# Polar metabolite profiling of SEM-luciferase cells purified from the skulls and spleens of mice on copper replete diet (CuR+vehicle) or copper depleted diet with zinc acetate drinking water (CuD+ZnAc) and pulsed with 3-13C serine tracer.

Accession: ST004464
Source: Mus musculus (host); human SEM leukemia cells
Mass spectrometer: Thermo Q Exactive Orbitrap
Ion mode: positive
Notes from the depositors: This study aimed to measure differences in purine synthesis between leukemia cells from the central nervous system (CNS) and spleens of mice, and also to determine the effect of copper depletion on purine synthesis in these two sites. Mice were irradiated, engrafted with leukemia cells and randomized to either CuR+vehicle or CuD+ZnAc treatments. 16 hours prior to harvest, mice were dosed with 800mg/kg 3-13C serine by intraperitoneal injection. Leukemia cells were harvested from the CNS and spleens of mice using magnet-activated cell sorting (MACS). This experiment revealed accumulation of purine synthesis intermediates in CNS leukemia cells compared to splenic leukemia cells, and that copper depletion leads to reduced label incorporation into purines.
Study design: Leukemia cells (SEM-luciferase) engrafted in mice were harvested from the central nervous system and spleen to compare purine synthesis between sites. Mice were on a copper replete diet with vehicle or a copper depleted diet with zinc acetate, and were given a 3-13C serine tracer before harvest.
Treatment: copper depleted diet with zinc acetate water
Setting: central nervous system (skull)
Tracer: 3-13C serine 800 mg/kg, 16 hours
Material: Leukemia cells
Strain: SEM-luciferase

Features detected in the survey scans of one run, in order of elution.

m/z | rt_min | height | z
130.163 | 5.44 | 1.8e5 | -
198.086 | 5.44 | 1.8e5 | -
202.070 | 5.44 | 1.2e5 | -
386.143 | 5.46 | 1.2e5 | -
219.094 | 5.48 | 5.2e5 | -
750.375 | 5.48 | 2.2e5 | -
217.115 | 5.48 | 1.4e5 | -
381.152 | 5.48 | 1.2e5 | -
483.379 | 5.48 | 1.2e5 | -
192.049 | 5.50 | 6.5e5 | -
74.023 | 5.50 | 3.1e5 | -
210.059 | 5.50 | 2.3e5 | -
150.112 | 5.50 | 1.6e5 | -
258.210 | 5.50 | 1.4e5 | -
456.891 | 5.50 | 1.3e5 | -
139.050 | 5.50 | 1.3e5 | -
118.081 | 5.52 | 7.1e5 | -
158.117 | 5.52 | 2.5e5 | -
118.094 | 5.52 | 1.6e5 | -
211.179 | 5.52 | 1.4e5 | -
102.091 | 5.52 | 1.3e5 | -
242.207 | 5.52 | 1.2e5 | -
163.132 | 5.52 | 1.1e5 | -
174.075 | 5.52 | 1.1e5 | -
233.072 | 5.53 | 6.9e5 | -
131.089 | 5.53 | 3.9e5 | -
349.071 | 5.53 | 3.9e5 | -
428.059 | 5.53 | 3.4e5 | -
383.074 | 5.53 | 2.2e5 | -
166.071 | 5.53 | 1.3e5 | -
126.054 | 5.55 | 1.8e5 | -
409.055 | 5.55 | 1.6e5 | -
419.091 | 5.55 | 1.2e5 | -
751.378 | 5.57 | 1.1e5 | -
156.101 | 5.57 | 1.1e5 | -
152.056 | 5.59 | 4.7e5 | -
398.955 | 5.61 | 1.1e5 | -
182.190 | 5.63 | 4.6e5 | -
146.081 | 5.63 | 2.7e5 | -
84.080 | 5.65 | 2.4e5 | -
136.042 | 5.65 | 2.1e5 | -
116.143 | 5.65 | 1.7e5 | -
251.179 | 5.65 | 1.5e5 | -
86.060 | 5.65 | 1.1e5 | -
200.183 | 5.67 | 1.3e5 | -
133.079 | 5.67 | 1.2e5 | -
328.991 | 5.67 | 1.2e5 | -
134.117 | 5.69 | 2.5e5 | -
244.073 | 5.69 | 2.3e5 | -
162.008 | 5.69 | 1.3e5 | -
442.338 | 5.69 | 1.3e5 | -
439.357 | 5.69 | 1.1e5 | -
410.051 | 5.71 | 1.0e6 | -
119.016 | 5.71 | 7.5e5 | -
282.110 | 5.71 | 5.3e5 | 1
185.164 | 5.71 | 2.4e5 | -
157.133 | 5.71 | 1.5e5 | -
160.133 | 5.73 | 3.8e5 | -
514.025 | 5.73 | 2.3e5 | -
118.052 | 5.73 | 2.3e5 | -
205.117 | 5.73 | 1.3e5 | -
186.112 | 5.73 | 1.3e5 | -
115.050 | 5.73 | 1.3e5 | -
846.875 | 5.73 | 1.2e5 | -
142.122 | 5.73 | 1.1e5 | -
146.117 | 5.75 | 9.6e5 | -
119.083 | 5.75 | 4.8e5 | -
545.996 | 5.75 | 3.6e5 | -
302.232 | 5.75 | 1.6e5 | -
426.346 | 5.75 | 1.3e5 | -
77.091 | 5.76 | 6.8e5 | -
123.096 | 5.76 | 1.2e5 | -
556.408 | 5.76 | 1.2e5 | -
413.371 | 5.76 | 1.1e5 | -
118.081 | 5.78 | 1.0e6 | -
428.059 | 5.78 | 5.7e5 | -
159.112 | 5.78 | 4.3e5 | -
119.084 | 5.78 | 4.3e5 | -
118.051 | 5.78 | 2.7e5 | -
118.095 | 5.78 | 2.5e5 | -
96.080 | 5.78 | 2.1e5 | -
286.023 | 5.78 | 2.0e5 | -
240.104 | 5.78 | 1.2e5 | -
186.148 | 5.78 | 1.1e5 | -
543.981 | 5.80 | 4.1e5 | -
242.218 | 5.80 | 1.8e5 | -
261.061 | 5.80 | 1.4e5 | -
780.496 | 5.84 | 1.5e5 | -
116.063 | 5.86 | 8.3e5 | -
852.860 | 5.86 | 7.2e5 | 1
435.194 | 5.86 | 1.5e5 | -
174.127 | 5.86 | 1.5e5 | -
116.103 | 5.88 | 9.8e5 | -
116.044 | 5.88 | 1.6e5 | -
443.308 | 5.88 | 1.1e5 | -
116.036 | 5.90 | 7.7e5 | -
128.143 | 5.90 | 3.7e5 | -
334.147 | 5.90 | 2.0e5 | -
126.127 | 5.90 | 1.3e5 | -
242.153 | 5.92 | 7.2e5 | -
116.062 | 5.92 | 6.8e5 | -
469.371 | 5.92 | 2.7e5 | -
118.122 | 5.92 | 2.3e5 | -
118.070 | 5.92 | 1.8e5 | -
326.994 | 5.92 | 1.3e5 | -
441.921 | 5.92 | 1.2e5 | -
80.049 | 5.92 | 1.2e5 | -
163.132 | 5.92 | 1.2e5 | -
116.064 | 5.94 | 1.2e6 | -
512.010 | 5.94 | 3.1e5 | -
874.843 | 5.94 | 1.4e5 | -
290.231 | 5.94 | 1.3e5 | -
837.889 | 5.96 | 7.0e5 | 1
116.085 | 5.96 | 4.5e5 | -
929.969 | 5.96 | 2.5e5 | -
854.859 | 5.96 | 1.8e5 | -
420.296 | 5.96 | 1.3e5 | -
500.341 | 5.96 | 1.2e5 | -
299.150 | 5.96 | 1.2e5 | -
779.489 | 5.98 | 4.6e5 | -
514.281 | 5.98 | 4.2e5 | -
231.129 | 5.98 | 2.9e5 | -
502.363 | 5.98 | 2.5e5 | -
858.868 | 5.98 | 2.0e5 | -
485.365 | 5.98 | 1.7e5 | -
121.081 | 5.99 | 3.6e5 | -
179.063 | 5.99 | 1.5e5 | -
214.226 | 5.99 | 1.3e5 | -
157.096 | 6.01 | 6.7e5 | -
201.159 | 6.01 | 3.9e5 | -
112.039 | 6.01 | 3.2e5 | -
248.118 | 6.01 | 1.8e5 | -
102.091 | 6.01 | 1.3e5 | -
786.133 | 6.03 | 1.5e6 | -
373.153 | 6.03 | 4.8e5 | -
533.991 | 6.03 | 4.3e5 | -
75.075 | 6.03 | 4.0e5 | -
281.104 | 6.03 | 2.7e5 | -
172.060 | 6.03 | 2.2e5 | -
133.079 | 6.03 | 1.5e5 | -
116.037 | 6.05 | 1.2e6 | -
208.062 | 6.05 | 1.9e5 | -
132.065 | 6.05 | 1.8e5 | -
328.095 | 6.05 | 1.7e5 | -
243.106 | 6.05 | 1.6e5 | -
372.158 | 6.05 | 1.6e5 | -
116.105 | 6.07 | 8.4e5 | -
117.076 | 6.07 | 7.1e5 | -
141.065 | 6.07 | 4.2e5 | -
119.084 | 6.07 | 4.0e5 | -
570.423 | 6.07 | 3.4e5 | -
238.070 | 6.07 | 2.9e5 | -
146.026 | 6.07 | 2.6e5 | -
158.026 | 6.07 | 2.5e5 | -
404.097 | 6.07 | 2.2e5 | -
159.076 | 6.07 | 1.8e5 | -
411.355 | 6.07 | 1.7e5 | -
185.091 | 6.07 | 1.4e5 | -
363.171 | 6.07 | 1.3e5 | -
155.010 | 6.09 | 1.5e6 | -
130.049 | 6.09 | 8.1e5 | -
226.119 | 6.09 | 6.2e5 | -
118.082 | 6.09 | 6.0e5 | -
247.123 | 6.09 | 3.7e5 | -
270.066 | 6.09 | 3.4e5 | -
172.152 | 6.09 | 2.8e5 | -
444.118 | 6.09 | 2.6e5 | -
359.139 | 6.09 | 2.3e5 | -
280.081 | 6.09 | 2.1e5 | -
98.984 | 6.09 | 2.0e5 | -
106.050 | 6.09 | 1.9e5 | -
213.061 | 6.09 | 1.8e5 | -
231.093 | 6.09 | 1.8e5 | -
796.510 | 6.09 | 1.6e5 | -
709.459 | 6.09 | 1.4e5 | -
559.965 | 6.09 | 1.4e5 | -
189.086 | 6.11 | 8.6e5 | -
358.144 | 6.11 | 3.2e5 | -
538.973 | 6.11 | 2.8e5 | -
806.910 | 6.11 | 2.2e5 | -
84.044 | 6.11 | 1.9e5 | -
439.076 | 6.11 | 1.8e5 | -
467.355 | 6.11 | 1.8e5 | -
138.048 | 6.11 | 1.5e5 | -
160.180 | 6.11 | 1.4e5 | -
386.144 | 6.11 | 1.4e5 | -
512.382 | 6.11 | 1.3e5 | -
127.050 | 6.11 | 1.3e5 | -
116.077 | 6.13 | 1.1e6 | -
258.101 | 6.13 | 5.8e5 | -
244.088 | 6.13 | 5.4e5 | -
636.007 | 6.13 | 2.3e5 | -
787.135 | 6.15 | 6.4e5 | 1
187.107 | 6.15 | 4.3e5 | -
261.137 | 6.15 | 3.6e5 | -
116.089 | 6.15 | 2.7e5 | -
333.007 | 6.15 | 2.3e5 | -
480.086 | 6.15 | 2.2e5 | -
780.446 | 6.15 | 1.8e5 | -
489.332 | 6.15 | 1.7e5 | -
187.071 | 6.15 | 1.5e5 | -
157.060 | 6.17 | 1.5e6 | -
228.083 | 6.17 | 1.4e6 | -
206.100 | 6.17 | 1.3e6 | -
139.050 | 6.17 | 1.2e6 | -
304.139 | 6.17 | 1.1e6 | -
537.970 | 6.17 | 1.1e6 | -
182.047 | 6.17 | 8.4e5 | -
463.062 | 6.17 | 7.0e5 | -
189.123 | 6.17 | 7.0e5 | -
457.086 | 6.17 | 6.6e5 | 1
202.070 | 6.17 | 6.2e5 | -
217.115 | 6.17 | 5.8e5 | -
314.112 | 6.17 | 5.2e5 | -
283.123 | 6.17 | 5.0e5 | -
338.120 | 6.17 | 4.3e5 | -
176.037 | 6.17 | 3.8e5 | -
310.164 | 6.17 | 3.3e5 | -
142.086 | 6.17 | 2.9e5 | -
210.195 | 6.17 | 2.7e5 | -
203.102 | 6.17 | 2.6e5 | -
118.051 | 6.17 | 2.5e5 | -
410.946 | 6.17 | 2.5e5 | -
808.115 | 6.17 | 2.4e5 | -
357.197 | 6.17 | 2.0e5 | -
244.123 | 6.17 | 1.8e5 | -
375.168 | 6.17 | 1.4e5 | -
385.055 | 6.17 | 1.3e5 | -
955.318 | 6.19 | 9.2e5 | 1
322.063 | 6.19 | 8.4e5 | -
117.077 | 6.19 | 6.4e5 | -
219.016 | 6.19 | 4.4e5 | -
176.992 | 6.19 | 4.4e5 | -
578.119 | 6.19 | 3.5e5 | -
350.961 | 6.19 | 3.1e5 | -
190.107 | 6.19 | 2.3e5 | -
462.066 | 6.19 | 2.3e5 | -
388.234 | 6.19 | 2.3e5 | -
221.089 | 6.19 | 2.2e5 | -
485.041 | 6.19 | 2.2e5 | -
159.091 | 6.19 | 1.9e5 | -
95.060 | 6.19 | 1.8e5 | -
172.036 | 6.19 | 1.7e5 | -
143.081 | 6.19 | 1.7e5 | -
442.074 | 6.19 | 1.6e5 | -
326.118 | 6.19 | 1.5e5 | -
778.485 | 6.20 | 8.6e5 | -
359.237 | 6.20 | 3.5e5 | -
225.084 | 6.20 | 3.3e5 | -
263.081 | 6.20 | 2.9e5 | -
753.530 | 6.20 | 2.3e5 | -
192.074 | 6.20 | 1.8e5 | -
156.065 | 6.20 | 1.8e5 | -
182.071 | 6.22 | 7.7e5 | -
171.089 | 6.22 | 7.2e5 | -
501.360 | 6.22 | 6.2e5 | -
156.074 | 6.22 | 6.0e5 | -
343.243 | 6.22 | 3.7e5 | -
173.081 | 6.22 | 3.0e5 | -
260.189 | 6.22 | 2.8e5 | -
362.104 | 6.22 | 2.8e5 | -
261.053 | 6.24 | 9.8e5 | -
209.042 | 6.24 | 5.6e5 | -
182.087 | 6.24 | 4.7e5 | -
289.063 | 6.24 | 3.4e5 | -
219.131 | 6.24 | 3.2e5 | -
114.066 | 6.24 | 3.1e5 | -
417.186 | 6.24 | 3.1e5 | -
138.054 | 6.24 | 3.0e5 | -
160.034 | 6.24 | 2.8e5 | -
813.652 | 6.24 | 2.5e5 | -
326.070 | 6.24 | 2.0e5 | -
363.075 | 6.24 | 2.0e5 | -
186.112 | 6.24 | 1.9e5 | -
294.106 | 6.24 | 1.7e5 | -
76.075 | 6.24 | 1.7e5 | -
188.100 | 6.26 | 1.5e6 | -
160.096 | 6.26 | 7.1e5 | -
301.020 | 6.26 | 6.3e5 | -
126.102 | 6.26 | 4.8e5 | -
499.037 | 6.26 | 4.6e5 | -
454.151 | 6.26 | 4.1e5 | -
262.121 | 6.26 | 4.0e5 | -
91.054 | 6.26 | 3.7e5 | -
206.079 | 6.26 | 2.8e5 | -
142.095 | 6.26 | 2.7e5 | -
144.096 | 6.26 | 2.6e5 | -
118.122 | 6.26 | 2.5e5 | -
118.052 | 6.26 | 2.4e5 | -
555.079 | 6.26 | 2.4e5 | -
173.044 | 6.26 | 2.2e5 | -
353.308 | 6.26 | 1.7e5 | -
380.318 | 6.26 | 1.6e5 | -
114.127 | 6.26 | 1.4e5 | -
121.064 | 6.28 | 1.0e6 | -
703.541 | 6.28 | 6.0e5 | -
702.979 | 6.28 | 4.9e5 | -
808.553 | 6.28 | 4.7e5 | -
171.074 | 6.28 | 3.6e5 | -
733.524 | 6.28 | 3.5e5 | -
367.031 | 6.28 | 3.1e5 | -
95.049 | 6.28 | 3.1e5 | -
107.049 | 6.28 | 2.6e5 | -
169.169 | 6.28 | 2.5e5 | -
349.060 | 6.28 | 2.3e5 | -
205.189 | 6.28 | 2.1e5 | -
159.148 | 6.28 | 2.0e5 | -
282.110 | 6.28 | 1.8e5 | -
368.297 | 6.28 | 1.4e5 | -
124.086 | 6.30 | 1.5e6 | -
191.104 | 6.30 | 1.1e6 | -
307.028 | 6.30 | 9.3e5 | -
197.044 | 6.30 | 8.2e5 | -
319.050 | 6.30 | 7.8e5 | -
183.077 | 6.30 | 7.6e5 | -
790.591 | 6.30 | 6.7e5 | -
226.042 | 6.30 | 6.6e5 | -
301.041 | 6.30 | 6.1e5 | -
127.075 | 6.30 | 5.1e5 | -
212.210 | 6.30 | 4.3e5 | -
141.018 | 6.30 | 4.2e5 | -
113.023 | 6.30 | 4.1e5 | -
322.119 | 6.30 | 3.6e5 | -
772.589 | 6.30 | 3.2e5 | -
413.371 | 6.30 | 3.1e5 | -
150.026 | 6.30 | 3.1e5 | -
162.008 | 6.30 | 2.5e5 | -
836.585 | 6.30 | 2.5e5 | -
569.075 | 6.30 | 2.4e5 | -
221.014 | 6.30 | 2.3e5 | -
157.133 | 6.30 | 2.3e5 | -
441.921 | 6.30 | 2.1e5 | -
718.541 | 6.30 | 2.1e5 | -
230.109 | 6.30 | 1.8e5 | -
744.556 | 6.30 | 1.7e5 | -
429.363 | 6.30 | 1.7e5 | -
227.052 | 6.32 | 1.2e6 | -
182.089 | 6.32 | 8.3e5 | -
130.067 | 6.32 | 7.7e5 | -
224.056 | 6.32 | 6.9e5 | -
279.062 | 6.32 | 5.8e5 | -
236.994 | 6.32 | 3.2e5 | -
838.601 | 6.32 | 3.0e5 | -
164.070 | 6.32 | 2.8e5 | -
116.106 | 6.32 | 2.7e5 | -
486.326 | 6.32 | 1.5e5 | -
308.122 | 6.34 | 7.8e5 | -
782.537 | 6.34 | 7.7e5 | -
445.128 | 6.34 | 7.2e5 | -
137.059 | 6.34 | 5.1e5 | -
101.070 | 6.34 | 4.8e5 | -
156.075 | 6.34 | 4.5e5 | -
183.028 | 6.34 | 3.9e5 | -
461.332 | 6.34 | 3.8e5 | -
813.587 | 6.34 | 3.7e5 | -
746.534 | 6.34 | 3.6e5 | -
223.104 | 6.34 | 3.4e5 | -
438.195 | 6.34 | 3.4e5 | -
97.076 | 6.34 | 3.0e5 | -
156.149 | 6.34 | 2.8e5 | -
260.069 | 6.34 | 2.6e5 | -
117.102 | 6.34 | 2.6e5 | -
161.136 | 6.34 | 2.3e5 | -
155.033 | 6.34 | 2.2e5 | -
186.148 | 6.34 | 1.9e5 | -
208.168 | 6.34 | 1.9e5 | -
90.055 | 6.34 | 1.7e5 | -
722.476 | 6.36 | 1.1e6 | -
146.080 | 6.36 | 8.7e5 | -
144.065 | 6.36 | 5.7e5 | -
120.052 | 6.36 | 5.5e5 | -
262.084 | 6.36 | 4.5e5 | -
785.557 | 6.36 | 4.4e5 | -
227.208 | 6.36 | 4.3e5 | -
834.569 | 6.36 | 3.3e5 | -
442.338 | 6.36 | 2.8e5 | -
763.565 | 6.36 | 2.4e5 | -
185.164 | 6.36 | 2.3e5 | -
71.939 | 6.36 | 2.0e5 | -
91.713 | 6.36 | 2.0e5 | -
769.526 | 6.36 | 2.0e5 | -
750.375 | 6.36 | 2.0e5 | -
753.530 | 6.36 | 1.9e5 | -
750.526 | 6.36 | 1.9e5 | -
71.938 | 6.36 | 1.7e5 | -
386.143 | 6.36 | 1.6e5 | -
144.981 | 6.38 | 1.1e6 | -
174.997 | 6.38 | 3.2e5 | -
797.593 | 6.38 | 3.1e5 | -
768.558 | 6.38 | 2.5e5 | -
752.484 | 6.38 | 2.4e5 | -
185.043 | 6.38 | 2.2e5 | -
180.068 | 6.38 | 2.2e5 | -
84.507 | 6.38 | 1.8e5 | -
402.109 | 6.38 | 1.8e5 | -
84.508 | 6.38 | 1.7e5 | -
189.073 | 6.38 | 1.4e5 | -
457.278 | 6.40 | 1.3e6 | -
162.168 | 6.40 | 6.7e5 | -
814.600 | 6.40 | 4.9e5 | 1
